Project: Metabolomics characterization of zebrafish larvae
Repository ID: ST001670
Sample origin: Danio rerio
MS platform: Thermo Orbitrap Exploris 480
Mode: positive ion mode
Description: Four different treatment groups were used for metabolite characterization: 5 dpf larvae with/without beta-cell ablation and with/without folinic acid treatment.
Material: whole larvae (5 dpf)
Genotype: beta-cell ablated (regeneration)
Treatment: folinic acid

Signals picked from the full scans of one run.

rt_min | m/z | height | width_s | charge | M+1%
7.45 | 415.044 | 6.7e4 | 5 | - | -
7.46 | 221.037 | 5.2e5 | 5 | - | -
7.46 | 262.104 | 4.1e5 | 5 | 1 | 13
7.46 | 287.064 | 3.6e5 | 5 | - | -
7.46 | 85.076 | 3.2e5 | 2 | - | -
7.46 | 193.082 | 3.0e5 | 3 | - | -
7.46 | 161.038 | 3.0e5 | 5 | - | -
7.46 | 231.097 | 2.3e5 | 5 | - | -
7.46 | 300.984 | 2.3e5 | 6 | - | -
7.46 | 98.984 | 2.3e5 | 4 | - | -
7.46 | 74.096 | 1.8e5 | 69 | - | -
7.46 | 126.022 | 1.8e5 | 5 | - | -
7.46 | 274.125 | 1.7e5 | 5 | - | -
7.46 | 221.077 | 1.5e5 | 5 | - | -
7.46 | 275.935 | 1.4e5 | 6 | - | -
7.46 | 277.968 | 1.1e5 | 7 | - | -
7.46 | 378.151 | 1.0e5 | 5 | - | -
7.46 | 92.016 | 1.0e5 | 3 | - | -
7.46 | 129.066 | 9.7e4 | 5 | - | -
7.46 | 244.093 | 9.5e4 | 3 | - | -
7.46 | 160.060 | 8.3e4 | 3 | - | -
7.46 | 90.095 | 8.1e4 | 7 | - | -
7.46 | 163.071 | 7.4e4 | 3 | - | -
7.47 | 278.064 | 6.6e5 | 5 | - | -
7.47 | 132.066 | 6.3e5 | 3 | - | -
7.47 | 231.036 | 5.5e5 | 4 | - | -
7.47 | 284.084 | 4.3e5 | 5 | - | -
7.47 | 203.007 | 4.0e5 | 8 | 1 | 13
7.47 | 189.123 | 3.8e5 | 4 | - | -
7.47 | 158.129 | 3.1e5 | 9 | - | -
7.47 | 222.001 | 3.1e5 | 6 | 1 | 17
7.47 | 267.057 | 2.9e5 | 5 | - | -
7.47 | 207.005 | 2.7e5 | 4 | - | -
7.47 | 316.150 | 2.7e5 | 5 | - | -
7.47 | 246.108 | 2.2e5 | 5 | - | -
7.47 | 146.064 | 2.0e5 | 9 | - | -
7.47 | 127.039 | 2.0e5 | 4 | - | -
7.47 | 213.025 | 1.9e5 | 5 | - | -
7.47 | 489.115 | 1.9e5 | 4 | - | -
7.47 | 425.177 | 1.9e5 | 6 | - | -
7.47 | 123.055 | 1.8e5 | 9 | - | -
7.47 | 259.957 | 1.6e5 | 5 | - | -
7.47 | 133.059 | 1.5e5 | 4 | - | -
7.47 | 106.086 | 1.5e5 | 4 | - | -
7.47 | 199.144 | 1.3e5 | 4 | - | -
7.47 | 692.284 | 1.2e5 | 4 | - | -
7.47 | 263.028 | 1.2e5 | 5 | - | -
7.47 | 344.085 | 9.4e4 | 5 | - | -
7.47 | 234.109 | 9.3e4 | 3 | - | -
7.47 | 413.124 | 9.2e4 | 3 | - | -
7.47 | 305.139 | 7.8e4 | 4 | - | -
7.47 | 294.181 | 7.2e4 | 5 | - | -
7.47 | 289.039 | 6.8e4 | 3 | - | -
7.47 | 177.958 | 6.6e4 | 12 | - | -
7.48 | 146.081 | 6.1e5 | 4 | - | -
7.48 | 627.950 | 5.1e5 | 4 | 1 | 27
7.48 | 218.059 | 4.8e5 | 4 | - | -
7.48 | 522.019 | 4.1e5 | 6 | - | -
7.48 | 725.927 | 2.1e5 | 5 | 1 | 31
7.48 | 544.991 | 2.1e5 | 5 | - | -
7.48 | 255.145 | 1.6e5 | 3 | - | -
7.48 | 332.193 | 1.5e5 | 3 | - | -
7.48 | 459.050 | 1.3e5 | 6 | - | -
7.48 | 201.033 | 1.2e5 | 4 | - | -
7.48 | 314.171 | 1.2e5 | 4 | - | -
7.48 | 152.049 | 1.0e5 | 3 | - | -
7.48 | 270.120 | 1.0e5 | 5 | - | -
7.48 | 221.017 | 1.0e5 | 4 | - | -
7.48 | 642.969 | 9.8e4 | 3 | - | -
7.48 | 148.043 | 9.3e4 | 3 | - | -
7.48 | 447.112 | 8.8e4 | 4 | - | -
7.48 | 360.080 | 8.6e4 | 5 | - | -
7.48 | 313.596 | 8.4e4 | 3 | - | -
7.48 | 160.097 | 8.3e4 | 9 | - | -
7.48 | 521.017 | 7.4e4 | 7 | - | -
7.48 | 564.921 | 7.4e4 | 4 | - | -
7.48 | 158.118 | 7.2e4 | 7 | - | -
7.48 | 247.166 | 7.0e4 | 18 | - | -
7.48 | 556.138 | 6.9e4 | 3 | - | -
7.48 | 258.120 | 6.6e4 | 3 | - | -
7.49 | 641.206 | 6.5e5 | 4 | - | -
7.49 | 214.099 | 5.1e5 | 4 | - | -
7.49 | 271.104 | 4.6e5 | 5 | - | -
7.49 | 142.035 | 3.9e5 | 9 | 1 | 14
7.49 | 167.048 | 3.6e5 | 12 | - | -
7.49 | 307.083 | 3.2e5 | 3 | 2 | 32
7.49 | 625.181 | 3.0e5 | 5 | - | -
7.49 | 640.204 | 3.0e5 | 5 | - | -
7.49 | 124.024 | 2.7e5 | 12 | - | -
7.49 | 447.068 | 2.6e5 | 5 | - | -
7.49 | 71.024 | 2.2e5 | 3 | - | -
7.49 | 164.093 | 2.0e5 | 6 | - | -
7.49 | 636.199 | 1.9e5 | 5 | - | -
7.49 | 319.606 | 1.6e5 | 3 | - | -
7.49 | 285.119 | 1.4e5 | 6 | - | -
7.49 | 653.224 | 1.4e5 | 4 | - | -
7.49 | 354.092 | 1.3e5 | 5 | - | -
7.49 | 240.012 | 1.2e5 | 6 | - | -
7.49 | 257.054 | 1.2e5 | 5 | - | -
7.49 | 525.028 | 1.2e5 | 5 | - | -
7.49 | 545.958 | 1.1e5 | 7 | - | -
7.49 | 586.018 | 1.1e5 | 6 | - | -
7.49 | 334.150 | 1.0e5 | 3 | - | -
7.49 | 579.183 | 9.2e4 | 3 | - | -
7.49 | 196.004 | 8.6e4 | 5 | - | -
7.49 | 350.085 | 8.4e4 | 4 | - | -
7.49 | 407.165 | 8.1e4 | 6 | - | -
7.49 | 589.010 | 7.5e4 | 5 | - | -
7.49 | 661.187 | 7.2e4 | 3 | - | -
7.49 | 333.140 | 7.0e4 | 4 | - | -
7.49 | 635.136 | 6.8e4 | 4 | - | -
7.49 | 213.096 | 6.7e4 | 7 | - | -
7.49 | 563.923 | 6.6e4 | 5 | - | -
7.50 | 132.085 | 3.8e5 | 5 | - | -
7.50 | 199.999 | 2.0e5 | 12 | - | -
7.50 | 132.087 | 1.9e5 | 5 | - | -
7.50 | 82.537 | 1.4e5 | 12 | - | -
7.50 | 358.136 | 9.6e4 | 5 | - | -
7.50 | 669.078 | 8.5e4 | 3 | - | -
7.50 | 376.146 | 8.4e4 | 3 | - | -
7.50 | 251.028 | 7.5e4 | 4 | - | -
7.50 | 695.128 | 7.4e4 | 4 | - | -
7.50 | 597.051 | 7.1e4 | 6 | - | -
7.52 | 887.839 | 2.3e5 | 6 | - | -
7.52 | 93.065 | 1.3e5 | 5 | - | -
7.52 | 255.035 | 1.0e5 | 6 | - | -
7.53 | 93.059 | 5.4e5 | 6 | - | -
7.53 | 249.156 | 3.6e5 | 7 | - | -
7.53 | 482.149 | 1.2e5 | 5 | - | -
7.53 | 168.109 | 1.1e5 | 3 | - | -
7.53 | 480.018 | 9.9e4 | 6 | - | -
7.53 | 601.058 | 8.0e4 | 4 | - | -
7.54 | 495.999 | 5.9e5 | 5 | - | -
7.54 | 335.095 | 5.8e5 | 5 | - | -
7.54 | 140.002 | 5.4e5 | 15 | - | -
7.54 | 168.103 | 4.8e5 | 5 | - | -
7.54 | 888.378 | 4.1e5 | 5 | - | -
7.54 | 367.150 | 3.7e5 | 5 | 1 | 21
7.54 | 352.122 | 3.4e5 | 5 | - | -
7.54 | 191.066 | 2.2e5 | 4 | - | -
7.54 | 214.067 | 2.2e5 | 5 | - | -
7.54 | 639.073 | 2.0e5 | 4 | - | -
7.54 | 163.110 | 1.8e5 | 6 | - | -
7.54 | 128.904 | 1.3e5 | 85 | - | -
7.54 | 334.092 | 1.3e5 | 3 | - | -
7.54 | 349.135 | 1.3e5 | 5 | - | -
7.54 | 167.099 | 1.2e5 | 4 | - | -
7.54 | 547.971 | 1.1e5 | 5 | - | -
7.54 | 578.031 | 9.6e4 | 4 | - | -
7.54 | 512.024 | 9.4e4 | 5 | - | -
7.54 | 230.045 | 9.4e4 | 5 | - | -
7.54 | 86.063 | 9.0e4 | 12 | - | -
7.54 | 160.046 | 7.3e4 | 10 | - | -
7.54 | 744.230 | 7.0e4 | 3 | - | -
7.54 | 770.278 | 6.8e4 | 3 | - | -
7.54 | 589.055 | 6.7e4 | 5 | - | -
7.55 | 888.147 | 6.0e5 | 5 | - | -
7.55 | 502.003 | 5.7e5 | 5 | 1 | 10
7.55 | 513.027 | 4.3e5 | 5 | - | -
7.55 | 154.059 | 4.1e5 | 5 | - | -
7.55 | 170.033 | 3.4e5 | 5 | - | -
7.55 | 887.764 | 2.9e5 | 3 | - | -
7.55 | 888.455 | 2.7e5 | 5 | - | -
7.55 | 358.113 | 1.3e5 | 5 | - | -
7.55 | 506.945 | 9.9e4 | 5 | - | -
7.55 | 494.996 | 9.0e4 | 5 | - | -
7.55 | 322.070 | 8.7e4 | 3 | - | -
7.55 | 306.177 | 8.7e4 | 4 | - | -
7.55 | 319.125 | 8.5e4 | 5 | - | -
7.55 | 136.048 | 8.4e4 | 4 | - | -
7.55 | 200.068 | 8.4e4 | 4 | - | -
7.55 | 574.024 | 8.2e4 | 4 | - | -
7.55 | 558.996 | 7.3e4 | 3 | - | -
7.56 | 887.993 | 5.4e5 | 6 | - | -
7.56 | 120.065 | 4.8e5 | 2 | - | -
7.56 | 887.916 | 4.5e5 | 5 | - | -
7.56 | 183.061 | 3.8e5 | 15 | - | -
7.56 | 94.045 | 1.9e5 | 12 | - | -
7.56 | 888.534 | 1.7e5 | 3 | - | -
7.56 | 376.183 | 9.3e4 | 4 | - | -
7.56 | 184.094 | 7.4e4 | 5 | - | -
7.56 | 102.034 | 6.9e4 | 12 | - | -
7.56 | 98.975 | 6.8e4 | 7 | - | -
7.57 | 118.123 | 1.8e5 | 12 | - | -
7.57 | 618.983 | 7.6e4 | 6 | - | -
7.58 | 483.992 | 6.1e5 | 5 | 1 | 12
7.58 | 118.061 | 3.4e5 | 3 | - | -
7.58 | 144.102 | 2.1e5 | 6 | - | -
7.58 | 158.012 | 2.1e5 | 15 | - | -
7.58 | 217.118 | 1.7e5 | 5 | - | -
7.58 | 199.001 | 1.1e5 | 16 | - | -
7.58 | 200.023 | 8.3e4 | 12 | - | -
7.58 | 197.090 | 7.0e4 | 6 | - | -
7.59 | 496.014 | 4.3e5 | 5 | - | -
7.59 | 86.060 | 4.0e5 | 2 | - | -
7.59 | 74.060 | 3.3e5 | 3 | - | -
7.59 | 488.235 | 2.9e5 | 4 | - | -
7.59 | 515.329 | 2.4e5 | 5 | - | -
7.59 | 243.109 | 9.9e4 | 4 | - | -
7.59 | 156.042 | 9.8e4 | 8 | - | -
